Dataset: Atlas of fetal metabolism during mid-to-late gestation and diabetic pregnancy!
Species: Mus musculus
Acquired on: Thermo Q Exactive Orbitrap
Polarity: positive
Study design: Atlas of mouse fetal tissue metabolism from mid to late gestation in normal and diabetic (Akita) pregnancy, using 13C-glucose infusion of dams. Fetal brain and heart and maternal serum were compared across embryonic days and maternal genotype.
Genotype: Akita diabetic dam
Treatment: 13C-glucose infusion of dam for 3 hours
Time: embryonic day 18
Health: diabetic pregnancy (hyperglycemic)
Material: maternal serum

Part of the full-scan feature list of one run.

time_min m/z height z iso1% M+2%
12.61 313.074 1.5e4 - - -
12.61 178.035 1.4e4 - - -
12.61 452.320 1.3e4 - - -
12.61 73.063 1.2e4 - - -
12.61 189.147 1.1e4 - - -
12.61 392.286 1.1e4 - - -
12.61 246.133 1.0e4 - - -
12.61 368.195 1.0e4 - - -
12.61 191.110 9.0e3 - - -
12.61 115.075 8.6e3 - - -
12.66 175.144 4.0e5 1 7 -
12.66 175.181 3.6e5 1 8 -
12.66 175.126 2.5e5 - - -
12.66 219.082 2.2e5 1 8 -
12.66 175.129 1.1e5 - - -
12.66 175.097 1.0e5 - - -
12.66 175.086 8.8e4 1 22 -
12.66 175.133 7.2e4 - - -
12.66 393.193 4.6e4 - - -
12.66 201.115 3.8e4 - - -
12.66 235.056 3.4e4 - - -
12.66 253.095 2.4e4 - - -
12.66 235.097 2.1e4 - - -
12.66 142.086 1.6e4 - - -
12.66 174.112 1.5e4 - - -
12.66 87.079 1.5e4 - - -
12.66 157.108 1.5e4 - - -
12.66 379.050 1.4e4 - - -
12.66 192.167 1.3e4 - - -
12.66 227.211 1.3e4 - - -
12.66 174.127 1.2e4 - - -
12.66 491.170 1.1e4 - - -
12.66 373.054 1.1e4 - - -
12.66 166.086 1.1e4 - - -
12.66 200.118 1.0e4 - - -
12.72 175.125 1.9e5 - - -
12.72 144.982 4.8e4 - - -
12.72 175.138 4.1e4 - - -
12.72 212.176 3.3e4 - - -
12.72 212.105 3.1e4 - - -
12.72 179.063 2.5e4 - - -
12.72 259.074 2.2e4 - - -
12.72 198.097 1.9e4 - - -
12.72 475.038 1.8e4 - - -
12.72 223.096 1.7e4 - - -
12.72 141.113 1.5e4 - - -
12.72 191.127 1.1e4 - - -
12.72 160.133 1.1e4 - - -
12.72 401.246 1.0e4 - - -
12.77 175.056 2.8e5 1 8 -
12.77 175.178 2.3e5 1 12 -
12.77 175.136 5.1e4 - - -
12.77 146.980 2.0e4 - - -
12.77 243.137 1.6e4 - - -
12.77 192.159 1.3e4 - - -
12.77 673.227 9.2e3 - - -
12.82 172.096 1.6e4 - - -
12.82 141.091 1.5e4 - - -
12.82 101.071 9.3e3 - - -
12.82 136.075 8.4e3 - - -
12.88 380.893 1.2e4 - - -
12.88 212.118 1.1e4 - - -
12.88 270.180 9.7e3 - - -
12.88 194.138 9.3e3 - - -
12.88 332.184 7.4e3 - - -
12.94 300.928 8.8e3 - - -
12.99 396.915 2.4e4 - - -
12.99 189.160 2.0e4 - - -
12.99 189.127 2.0e4 - - -
12.99 244.932 1.4e4 - - -
12.99 336.914 1.4e4 - - -
12.99 212.137 1.4e4 - - -
12.99 302.916 1.1e4 - - -
12.99 244.117 8.7e3 - - -
12.99 136.105 7.9e3 - - -
12.99 320.926 6.9e3 - - -
12.99 211.064 6.0e3 - - -
13.05 190.131 4.9e4 - - -
13.05 211.116 4.8e4 - - -
13.05 158.915 1.8e4 - - -
13.05 400.222 1.1e4 - - -
13.05 244.190 9.7e3 - - -
13.05 309.093 9.6e3 - - -
13.05 280.934 7.8e3 - - -
13.05 266.914 7.5e3 - - -
13.05 324.898 7.4e3 - - -
13.05 312.986 7.2e3 - - -
13.05 212.111 7.1e3 - - -
13.05 187.096 5.7e3 - - -
13.05 317.941 5.5e3 - - -
13.11 189.164 3.0e4 - - -
13.11 313.982 2.3e4 - - -
13.11 189.201 2.2e4 - - -
13.11 144.113 2.1e4 - - -
13.11 233.098 1.1e4 - - -
13.11 189.123 1.1e4 - - -
13.11 212.080 1.1e4 - - -
13.11 295.972 9.8e3 - - -
13.11 434.037 6.9e3 - - -
13.11 193.988 5.7e3 - - -
13.11 113.071 5.1e3 - - -
13.16 257.149 1.3e4 - - -
13.23 391.959 2.4e4 - - -
13.23 141.077 1.9e4 - - -
13.23 318.938 1.8e4 - - -
13.23 402.874 7.8e3 - - -
13.23 321.912 6.7e3 - - -
13.23 212.053 6.0e3 - - -
13.23 166.097 5.6e3 - - -
13.34 322.909 1.9e4 - - -
13.40 400.886 2.2e4 - - -
13.40 176.961 1.3e4 - - -
13.40 262.943 7.4e3 - - -
13.40 262.906 6.0e3 - - -
13.40 239.148 5.7e3 - - -
13.46 215.016 1.2e5 1 19 10
13.46 202.107 6.0e3 - - -
13.46 138.055 5.2e3 - - -
13.46 126.054 4.6e3 - - -
13.52 212.126 3.5e4 - - -
13.52 115.087 7.2e3 - - -
13.58 142.948 9.2e4 - - -
13.58 198.943 1.4e4 - - -
13.58 246.921 7.0e3 - - -
13.58 118.100 6.6e3 - - -
13.58 197.153 5.4e3 - - -
13.64 212.179 2.8e4 - - -
13.64 382.199 6.2e3 - - -
13.64 160.108 5.2e3 - - -
13.64 187.132 4.6e3 - - -
13.69 95.061 4.8e3 - - -
13.75 220.177 5.0e3 - - -
13.75 91.054 4.3e3 - - -
13.81 257.932 3.5e5 - - -
13.81 262.887 1.2e5 - - -
13.81 274.958 1.1e5 - - -
13.81 279.914 6.5e4 - - -
13.81 284.869 6.0e4 - - -
13.81 76.040 5.9e4 - - -
13.81 136.042 2.1e4 - - -
13.81 439.846 1.6e4 - - -
13.81 306.851 1.6e4 - - -
13.81 325.895 1.5e4 - - -
13.81 300.843 1.4e4 - - -
13.81 148.060 1.1e4 - - -
13.81 278.861 1.0e4 - - -
13.81 469.019 1.0e4 - - -
13.81 495.847 7.2e3 - - -
13.81 190.143 5.2e3 - - -
13.87 434.891 4.6e4 - - -
13.87 417.864 2.2e4 - - -
13.87 230.990 1.3e4 - - -
13.87 342.201 9.1e3 - - -
13.87 120.102 7.9e3 - - -
13.87 226.097 5.3e3 - - -
13.93 315.079 1.3e5 1 11 -
13.93 293.097 4.2e4 - - -
13.93 212.012 4.1e4 - - -
13.93 212.053 1.1e4 - - -
13.93 284.196 1.0e4 - - -
13.93 251.069 6.5e3 - - -
13.93 118.051 6.2e3 - - -
13.93 188.091 5.0e3 - - -
13.99 337.898 2.3e5 - - -
13.99 354.924 1.6e5 - - -
13.99 359.880 6.6e4 - - -
13.99 364.835 5.5e4 - - -
13.99 214.099 3.4e4 - - -
13.99 134.045 6.9e3 - - -
13.99 216.123 5.4e3 - - -
13.99 213.184 4.6e3 - - -
14.04 212.090 7.1e4 - - -
14.04 342.853 6.6e4 - - -
14.04 212.084 3.2e4 - - -
14.04 315.157 2.7e4 - - -
14.04 386.817 1.7e4 - - -
14.04 212.108 1.1e4 - - -
14.04 89.071 7.4e3 - - -
14.04 253.179 5.9e3 - - -
14.11 212.175 4.2e4 - - -
14.11 212.135 7.6e3 - - -
14.11 195.065 7.6e3 - - -
14.11 145.097 6.7e3 - - -
14.11 166.064 5.5e3 - - -
14.11 187.132 5.5e3 - - -
14.11 150.120 4.5e3 - - -
14.17 105.074 2.1e4 - - -
14.17 289.048 9.7e3 - - -
14.17 113.071 4.9e3 - - -
14.22 272.196 2.4e4 - - -
14.28 171.137 1.8e4 - - -
14.28 170.117 1.3e4 - - -
14.28 309.165 8.8e3 - - -
14.28 104.043 7.0e3 - - -
14.34 212.086 3.3e4 - - -
14.34 220.925 2.6e4 - - -
14.34 125.096 5.6e3 - - -
14.34 284.294 4.7e3 - - -
14.40 208.154 5.7e3 - - -
14.46 123.040 2.5e4 - - -
14.46 158.081 2.2e4 - - -
14.46 159.101 1.5e4 - - -
14.46 212.116 1.3e4 - - -
14.46 157.097 8.0e3 - - -
14.46 274.175 7.9e3 - - -
14.46 212.078 7.6e3 - - -
14.46 165.113 7.2e3 - - -
14.46 163.032 5.7e3 - - -
14.52 173.117 8.4e3 - - -
14.52 199.997 6.3e3 - - -
14.52 300.201 5.9e3 - - -
14.57 228.232 1.3e4 - - -
14.57 158.922 1.2e4 - - -
14.57 191.110 1.0e4 - - -
14.57 167.106 9.2e3 - - -
14.57 224.128 6.8e3 - - -
14.57 134.081 6.7e3 - - -
14.57 161.092 5.8e3 - - -
14.57 129.066 5.7e3 - - -
14.57 240.924 5.7e3 - - -
14.63 212.060 4.1e4 - - -
14.63 332.053 8.8e3 - - -
14.63 427.931 8.0e3 - - -
14.63 414.875 7.3e3 - - -
14.63 541.041 5.2e3 - - -
14.63 399.890 5.2e3 - - -
14.70 257.152 2.1e4 - - -
14.70 233.967 1.8e4 - - -
14.70 117.139 6.4e3 - - -
14.70 181.122 5.8e3 - - -
14.70 138.055 5.4e3 - - -
14.70 275.090 5.3e3 - - -
14.70 240.170 5.0e3 - - -
14.70 171.120 5.0e3 - - -
14.70 278.902 4.8e3 - - -
14.75 194.084 1.9e5 1 9 -
14.75 251.977 2.7e4 - - -
14.75 164.091 1.9e4 - - -
14.75 432.886 1.4e4 - - -
14.75 212.081 1.3e4 - - -
14.75 159.076 1.0e4 - - -
14.75 236.112 7.3e3 - - -
14.75 171.172 6.9e3 - - -
14.75 141.127 6.3e3 - - -
14.75 334.960 6.2e3 - - -
14.75 188.164 4.4e3 - - -
14.81 261.120 4.3e4 - - -
14.81 164.066 3.5e4 - - -
14.81 375.936 3.3e4 - - -
14.81 311.944 1.3e4 - - -
14.81 240.047 9.0e3 - - -
14.81 173.128 8.4e3 - - -
14.81 202.143 8.2e3 - - -
14.81 190.143 6.3e3 - - -
14.87 177.054 8.4e3 - - -
14.87 274.930 6.4e3 - - -
14.87 204.159 6.2e3 - - -
14.87 118.073 5.7e3 - - -
14.87 242.157 5.6e3 - - -
14.87 113.071 5.5e3 - - -
14.93 122.081 4.9e4 - - -
14.93 136.021 4.8e4 - - -
14.93 212.129 4.3e4 - - -
14.93 277.094 9.4e3 - - -
14.93 377.924 5.8e3 - - -
14.93 99.056 4.7e3 - - -
14.99 212.178 3.3e4 - - -
14.99 370.981 2.1e4 - - -
14.99 294.024 9.8e3 - - -
14.99 194.098 8.0e3 - - -
14.99 173.136 6.5e3 - - -
14.99 195.977 5.0e3 - - -
14.99 180.002 5.0e3 - - -
14.99 243.137 4.8e3 - - -
15.05 212.063 3.7e4 - - -
15.05 269.004 1.3e4 - - -
15.05 256.983 1.2e4 - - -
15.05 201.159 8.1e3 - - -
15.05 203.006 7.8e3 - - -
15.05 118.052 6.8e3 - - -
15.05 313.933 6.3e3 - - -
15.05 187.132 5.8e3 - - -
15.05 253.966 5.7e3 - - -
15.05 200.164 5.1e3 - - -
15.05 145.049 4.9e3 - - -
15.05 171.054 4.8e3 - - -
15.10 297.959 4.0e4 - - -
15.10 452.879 2.2e4 - - -
15.10 221.016 1.2e4 - - -
15.10 545.997 1.0e4 - - -
15.10 352.970 9.4e3 - - -
15.10 153.091 8.5e3 - - -
15.10 199.980 8.0e3 - - -
15.10 262.143 7.0e3 - - -
15.10 174.148 6.2e3 - - -
15.10 376.936 6.0e3 - - -
15.10 235.977 5.9e3 - - -
15.10 274.056 5.7e3 - - -
15.10 316.990 5.4e3 - - -
15.10 251.993 4.7e3 - - -
15.10 216.159 4.5e3 - - -
15.10 196.117 4.5e3 - - -
15.16 351.936 4.5e4 - - -
15.16 346.981 3.8e4 1 19 -
15.16 274.993 3.4e4 - - -
15.16 378.899 2.6e4 - - -
15.16 373.944 1.9e4 - - -
15.16 277.957 1.5e4 - - -
15.16 212.074 1.3e4 - - -
15.16 275.977 8.7e3 - - -
15.16 331.943 8.7e3 - - -
15.16 200.128 6.4e3 - - -
15.16 104.082 6.3e3 - - -
15.16 223.954 4.9e3 - - -
15.16 250.180 4.5e3 - - -
15.22 212.108 1.1e4 - - -
15.22 280.983 9.4e3 - - -
15.22 218.936 7.4e3 - - -
15.22 102.013 7.3e3 - - -
15.22 212.111 7.2e3 - - -
15.22 155.990 6.7e3 - - -
15.22 308.999 6.3e3 - - -
15.22 352.920 5.8e3 - - -
15.22 436.857 4.8e3 - - -
15.28 212.060 3.9e4 - - -
15.28 212.014 3.6e4 - - -
15.28 216.047 9.8e3 - - -
15.28 223.979 5.9e3 - - -
15.28 262.123 5.0e3 - - -
15.28 298.958 4.8e3 - - -
15.34 143.039 1.3e5 - - -
15.34 212.105 2.4e4 - - -
15.34 173.017 1.6e4 - - -
15.34 122.006 1.3e4 - - -
15.34 141.051 1.2e4 - - -
15.34 212.137 1.1e4 - - -
15.34 257.967 9.7e3 - - -
15.34 354.035 9.1e3 - - -
15.34 156.002 6.4e3 - - -
15.34 198.123 5.6e3 - - -
15.40 193.094 9.0e4 - - -
15.40 197.016 7.2e4 - - -
15.40 209.068 4.8e4 - - -
15.40 198.000 3.7e4 - - -
15.40 250.993 3.6e4 - - -
15.40 220.182 8.4e3 - - -
15.40 208.089 7.2e3 - - -
15.40 162.112 6.7e3 - - -
15.40 352.936 6.4e3 - - -
15.40 450.009 6.3e3 - - -
15.40 188.091 5.8e3 - - -
15.40 496.869 5.4e3 - - -
15.40 367.910 5.4e3 - - -
15.46 203.052 2.0e4 - - -
15.46 454.868 1.4e4 - - -
15.46 212.053 1.1e4 - - -
15.46 162.070 1.1e4 - - -
15.46 476.851 8.6e3 - - -
15.46 313.954 8.6e3 - - -
15.46 538.837 7.4e3 - - -
15.46 355.944 7.2e3 - - -
15.46 200.201 7.0e3 - - -
15.46 151.086 4.9e3 - - -
15.46 146.165 4.8e3 - - -
15.46 289.933 4.7e3 - - -
15.51 136.021 4.5e4 - - -
15.51 186.148 2.6e4 - - -
15.51 174.001 2.0e4 - - -
15.57 390.876 5.6e3 - - -
15.57 216.123 4.7e3 - - -
15.63 273.959 6.4e4 - - -
15.63 202.068 4.7e4 1 15 -
15.63 374.902 3.7e4 - - -
15.63 126.052 2.1e4 - - -
15.63 274.943 2.0e4 - - -
15.63 144.043 6.0e3 - - -
15.69 418.892 3.4e4 - - -
15.69 300.922 1.3e4 - - -
15.69 215.076 7.9e3 - - -
15.69 434.866 7.2e3 - - -
15.69 272.032 5.1e3 - - -
15.69 127.112 5.0e3 - - -
15.69 200.164 4.8e3 - - -
15.75 536.861 9.7e3 - - -
15.75 140.959 8.0e3 - - -
15.75 201.112 6.3e3 - - -
15.75 251.054 6.2e3 - - -
15.75 183.138 6.0e3 - - -
15.75 262.906 5.2e3 - - -
15.75 275.956 4.5e3 - - -
15.75 442.862 4.3e3 - - -
15.81 119.040 7.5e4 - - -
15.81 219.982 3.8e4 - - -
15.81 296.925 3.7e4 - - -
15.81 120.972 1.6e4 - - -
15.81 186.109 1.6e4 - - -
15.81 438.839 1.2e4 - - -
15.81 196.966 1.1e4 - - -
15.81 142.026 1.1e4 - - -
15.81 212.116 1.0e4 - - -
